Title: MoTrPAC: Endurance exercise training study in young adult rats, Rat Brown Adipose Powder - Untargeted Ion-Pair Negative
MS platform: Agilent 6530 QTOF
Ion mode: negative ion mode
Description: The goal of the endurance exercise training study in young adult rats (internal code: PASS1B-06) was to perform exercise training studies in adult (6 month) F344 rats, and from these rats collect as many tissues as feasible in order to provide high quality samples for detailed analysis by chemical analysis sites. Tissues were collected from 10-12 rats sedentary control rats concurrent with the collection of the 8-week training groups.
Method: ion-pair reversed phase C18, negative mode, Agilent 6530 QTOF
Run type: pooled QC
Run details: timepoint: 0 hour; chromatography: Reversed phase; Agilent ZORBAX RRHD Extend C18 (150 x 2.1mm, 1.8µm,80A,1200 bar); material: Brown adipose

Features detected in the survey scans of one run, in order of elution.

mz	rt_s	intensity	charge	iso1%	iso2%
586.934	321	2.1e3	-	-	-
127.001	321	1.9e3	-	-	-
605.910	322	3.1e3	-	-	-
415.980	322	3.0e3	-	-	-
410.941	322	2.9e3	-	-	-
593.951	322	2.1e3	-	-	-
532.921	322	2.0e3	-	-	-
629.915	322	2.0e3	-	-	-
413.984	323	2.8e3	-	-	-
544.978	323	2.3e3	-	-	-
576.933	323	2.0e3	-	-	-
480.880	323	1.8e3	-	-	-
573.968	324	2.3e3	-	-	-
415.061	325	2.6e3	-	-	-
611.926	325	2.3e3	-	-	-
518.951	325	1.9e3	-	-	-
464.919	325	1.8e3	-	-	-
530.923	326	2.0e3	-	-	-
448.920	326	1.9e3	-	-	-
613.921	327	1.8e3	-	-	-
135.030	328	5.1e3	-	-	-
375.019	328	4.1e3	-	-	-
247.965	328	2.7e3	-	-	-
332.974	328	2.3e3	-	-	-
250.973	329	3.3e3	-	-	-
411.968	329	2.2e3	-	-	-
414.979	329	2.1e3	-	-	-
445.914	329	2.0e3	-	-	-
293.018	331	3.1e3	-	-	-
431.942	331	2.4e3	-	-	-
748.125	331	2.4e3	-	-	-
320.900	331	1.8e3	-	-	-
462.925	332	2.3e3	-	-	-
314.999	332	1.8e3	-	-	-
525.900	333	1.9e3	-	-	-
464.921	333	1.8e3	-	-	-
189.957	334	5.5e3	-	-	-
372.964	335	6.3e3	-	-	-
362.292	335	3.5e3	-	-	-
437.045	335	3.5e3	-	-	-
431.030	335	3.4e3	-	-	-
453.010	335	3.0e3	-	-	-
371.007	335	2.5e3	-	-	-
467.972	335	2.1e3	-	-	-
230.870	335	2.0e3	-	-	-
410.948	335	1.9e3	-	-	-
611.928	335	1.8e3	-	-	-
355.041	336	5.3e3	-	-	-
388.980	336	3.2e3	-	-	-
445.991	336	2.2e3	-	-	-
131.945	336	2.2e3	-	-	-
214.989	336	2.2e3	-	-	-
449.922	336	2.0e3	-	-	-
433.178	337	3.7e3	-	-	-
476.956	337	2.0e3	-	-	-
201.958	338	3.7e3	-	-	-
504.935	338	3.0e3	-	-	-
165.140	338	1.8e3	-	-	-
485.033	339	3.8e3	-	-	-
258.864	339	2.7e3	-	-	-
409.961	339	2.3e3	-	-	-
449.915	339	2.3e3	-	-	-
410.938	339	2.1e3	-	-	-
366.922	339	1.9e3	-	-	-
314.980	339	1.9e3	-	-	-
267.935	340	7.1e3	-	-	-
232.976	340	6.7e3	-	-	-
422.932	340	4.1e3	-	-	-
432.952	340	2.0e3	-	-	-
192.961	340	1.8e3	-	-	-
748.124	341	6.7e3	1	43	15
701.110	341	3.4e3	1	45	-
406.097	342	4.1e3	-	-	-
377.004	342	4.0e3	-	-	-
390.968	342	2.8e3	-	-	-
363.921	342	2.5e3	-	-	-
424.018	342	2.4e3	-	-	-
995.278	342	1.9e3	-	-	-
451.950	342	1.8e3	-	-	-
435.964	343	5.0e3	-	-	-
142.999	343	3.8e3	-	-	-
263.994	343	3.5e3	-	-	-
288.951	343	3.2e3	-	-	-
363.974	343	3.1e3	-	-	-
449.972	343	2.6e3	-	-	-
413.002	343	2.2e3	-	-	-
521.962	343	2.0e3	-	-	-
561.918	343	1.9e3	-	-	-
496.025	344	5.5e3	-	-	-
129.019	344	3.5e3	-	-	-
99.009	344	3.2e3	-	-	-
347.024	344	3.1e3	-	-	-
312.094	344	2.9e3	-	-	-
370.952	344	2.6e3	-	-	-
498.018	344	2.4e3	-	-	-
112.988	344	2.2e3	-	-	-
352.980	344	2.2e3	-	-	-
381.016	344	2.1e3	-	-	-
399.940	344	2.0e3	-	-	-
593.947	344	1.9e3	-	-	-
